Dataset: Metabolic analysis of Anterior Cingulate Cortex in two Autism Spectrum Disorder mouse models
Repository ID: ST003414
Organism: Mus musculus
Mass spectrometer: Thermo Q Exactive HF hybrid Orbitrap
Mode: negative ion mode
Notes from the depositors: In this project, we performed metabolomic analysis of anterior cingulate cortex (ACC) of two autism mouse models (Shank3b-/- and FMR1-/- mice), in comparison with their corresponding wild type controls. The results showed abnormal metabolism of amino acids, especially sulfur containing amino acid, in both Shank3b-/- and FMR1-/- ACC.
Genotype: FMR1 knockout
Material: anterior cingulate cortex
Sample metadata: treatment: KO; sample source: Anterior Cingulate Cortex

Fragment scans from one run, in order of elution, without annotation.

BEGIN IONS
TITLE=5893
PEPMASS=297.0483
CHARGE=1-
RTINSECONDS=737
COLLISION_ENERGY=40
297.0490 100
149.0098 52
264.9854 30
116.9286 20
228.1245 16
278.9975 16
85.9705 15
147.1926 15
END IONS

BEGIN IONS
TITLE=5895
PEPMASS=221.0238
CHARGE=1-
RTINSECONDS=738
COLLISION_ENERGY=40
221.0236 100
89.0023 9
177.0159 4
59.0138 4
142.9246 3
121.9154 2
57.9762 2
END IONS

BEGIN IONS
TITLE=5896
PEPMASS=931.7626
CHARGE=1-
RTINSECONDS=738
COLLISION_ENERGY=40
96.0093 100
128.0359 94
127.0520 62
302.2983 60
87.0572 59
129.0671 54
110.0252 44
109.0415 41
208.1105 41
602.5810 40
882.9754 36
117.8442 35
784.5065 34
626.6794 34
180.0778 33
656.5109 33
70.0034 32
123.0565 31
98.0255 30
71.0197 29
71.0140 28
END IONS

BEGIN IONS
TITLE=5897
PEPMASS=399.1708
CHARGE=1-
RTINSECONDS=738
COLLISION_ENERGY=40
154.9480 100
399.1691 11
145.7799 7
179.7206 5
50.4150 5
90.2201 5
381.1558 4
51.1538 4
END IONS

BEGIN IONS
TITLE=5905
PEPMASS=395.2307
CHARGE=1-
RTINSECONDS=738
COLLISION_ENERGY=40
302.3018 100
59.0140 59
168.9942 21
96.1299 20
END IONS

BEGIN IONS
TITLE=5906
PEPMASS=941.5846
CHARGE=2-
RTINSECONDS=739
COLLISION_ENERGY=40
302.2772 100
208.1096 66
226.1202 60
222.1250 56
920.7870 52
180.0781 51
224.1041 51
151.0885 48
913.9510 47
877.0980 45
970.5030 42
137.0721 41
897.3841 41
575.7645 40
247.9845 37
445.8600 37
746.0243 36
196.7983 34
END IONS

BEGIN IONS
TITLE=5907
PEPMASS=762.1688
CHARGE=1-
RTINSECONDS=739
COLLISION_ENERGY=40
96.0092 100
343.1453 82
118.0271 81
257.8786 78
END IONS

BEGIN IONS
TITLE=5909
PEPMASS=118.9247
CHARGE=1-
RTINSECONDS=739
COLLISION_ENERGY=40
118.9247 100
101.9243 5
99.9259 2
101.9306 1
102.9305 1
END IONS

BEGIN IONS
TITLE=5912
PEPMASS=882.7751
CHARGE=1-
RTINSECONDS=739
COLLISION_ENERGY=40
128.0358 100
333.9509 74
381.8789 70
283.3205 56
END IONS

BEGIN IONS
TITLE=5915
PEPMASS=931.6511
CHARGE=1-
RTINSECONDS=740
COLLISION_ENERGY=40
302.2917 100
128.0348 79
127.0518 79
236.2365 78
283.0233 75
248.0273 74
130.0258 70
780.6088 66
87.0563 65
END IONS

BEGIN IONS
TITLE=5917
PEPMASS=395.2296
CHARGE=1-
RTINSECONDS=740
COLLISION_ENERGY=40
302.2772 100
59.0140 64
302.3163 62
53.9453 27
73.0693 27
END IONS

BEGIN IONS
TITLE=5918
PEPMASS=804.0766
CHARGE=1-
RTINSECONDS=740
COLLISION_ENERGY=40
782.4360 100
660.3543 87
382.1180 83
80.9692 82
90.9058 75
END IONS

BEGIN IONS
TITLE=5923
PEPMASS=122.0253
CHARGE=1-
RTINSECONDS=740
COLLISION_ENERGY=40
94.0302 100
122.0252 96
66.0352 30
55.8898 16
END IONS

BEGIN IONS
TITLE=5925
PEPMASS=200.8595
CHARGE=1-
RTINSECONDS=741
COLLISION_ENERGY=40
99.9262 100
200.8598 69
100.9265 3
END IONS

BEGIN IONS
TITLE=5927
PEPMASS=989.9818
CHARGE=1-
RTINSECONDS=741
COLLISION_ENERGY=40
302.2850 100
957.7296 61
676.4380 55
825.4705 54
END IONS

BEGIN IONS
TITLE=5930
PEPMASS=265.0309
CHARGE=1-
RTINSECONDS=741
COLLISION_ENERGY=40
133.0095 100
265.0289 30
131.0144 20
221.0238 19
142.9250 13
247.0205 9
178.1903 7
93.8863 6
END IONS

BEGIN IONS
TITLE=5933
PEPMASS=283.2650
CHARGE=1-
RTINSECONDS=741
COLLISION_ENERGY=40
283.2651 100
57.9532 1
END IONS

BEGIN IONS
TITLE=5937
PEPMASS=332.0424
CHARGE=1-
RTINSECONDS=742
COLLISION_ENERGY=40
142.9258 100
302.2917 42
314.0319 33
332.0430 32
272.0988 22
72.0675 21
END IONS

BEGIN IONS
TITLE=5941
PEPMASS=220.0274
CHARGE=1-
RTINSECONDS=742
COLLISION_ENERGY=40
220.0273 100
89.0027 8
143.9252 6
117.9292 4
88.0061 4
175.9511 3
202.8525 3
202.0166 3
176.0200 3
118.9255 3
141.9680 2
END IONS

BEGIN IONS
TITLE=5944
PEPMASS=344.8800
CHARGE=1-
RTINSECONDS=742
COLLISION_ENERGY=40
142.9252 100
344.8798 23
108.0506 11
201.1496 10
END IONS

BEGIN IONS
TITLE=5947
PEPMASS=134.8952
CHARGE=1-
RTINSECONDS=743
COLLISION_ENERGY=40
134.8951 100
99.9262 6
END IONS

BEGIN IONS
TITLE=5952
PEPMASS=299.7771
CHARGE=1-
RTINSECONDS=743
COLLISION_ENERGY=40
199.8516 100
299.7766 50
253.2548 12
80.0230 11
END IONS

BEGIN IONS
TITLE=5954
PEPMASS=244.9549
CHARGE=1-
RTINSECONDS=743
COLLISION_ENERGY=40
142.9254 100
244.9554 51
143.9259 7
END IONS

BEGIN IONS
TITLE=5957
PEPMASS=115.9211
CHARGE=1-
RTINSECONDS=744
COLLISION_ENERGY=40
115.9210 100
99.9261 40
100.9263 1
END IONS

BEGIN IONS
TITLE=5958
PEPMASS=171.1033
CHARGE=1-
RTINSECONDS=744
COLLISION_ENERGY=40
171.1031 100
56.0604 6
END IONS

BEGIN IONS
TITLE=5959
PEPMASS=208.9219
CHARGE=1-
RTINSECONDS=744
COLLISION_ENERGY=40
178.9114 100
208.9229 17
81.1131 13
51.0651 12
59.0140 12
END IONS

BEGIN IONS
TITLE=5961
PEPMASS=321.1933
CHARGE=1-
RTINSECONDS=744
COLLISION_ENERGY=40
321.1926 100
303.1824 43
76.9704 41
150.9889 9
305.1602 7
94.9809 7
142.9249 5
74.9910 5
302.2879 5
287.1503 4
134.9943 4
93.0021 3
149.0093 2
136.9732 2
175.0221 2
152.9676 2
104.8843 2
150.0777 2
83.0960 2
END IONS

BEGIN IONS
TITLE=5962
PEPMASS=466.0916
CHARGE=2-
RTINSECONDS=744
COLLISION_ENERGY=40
121.0299 100
258.6030 57
347.1568 54
70.6101 53
178.0273 52
90.2119 51
238.4722 50
82.1455 50
625.0166 47
223.3805 47
66.1010 46
END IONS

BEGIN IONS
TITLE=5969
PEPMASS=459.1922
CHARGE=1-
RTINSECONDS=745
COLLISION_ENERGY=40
282.1812 100
154.9488 98
66.0113 85
101.1403 77
END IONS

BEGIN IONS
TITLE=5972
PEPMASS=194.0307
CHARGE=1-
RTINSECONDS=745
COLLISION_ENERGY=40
59.0141 100
130.0177 73
176.0183 56
149.1220 51
131.0146 51
169.0581 46
161.1014 45
86.9550 37
END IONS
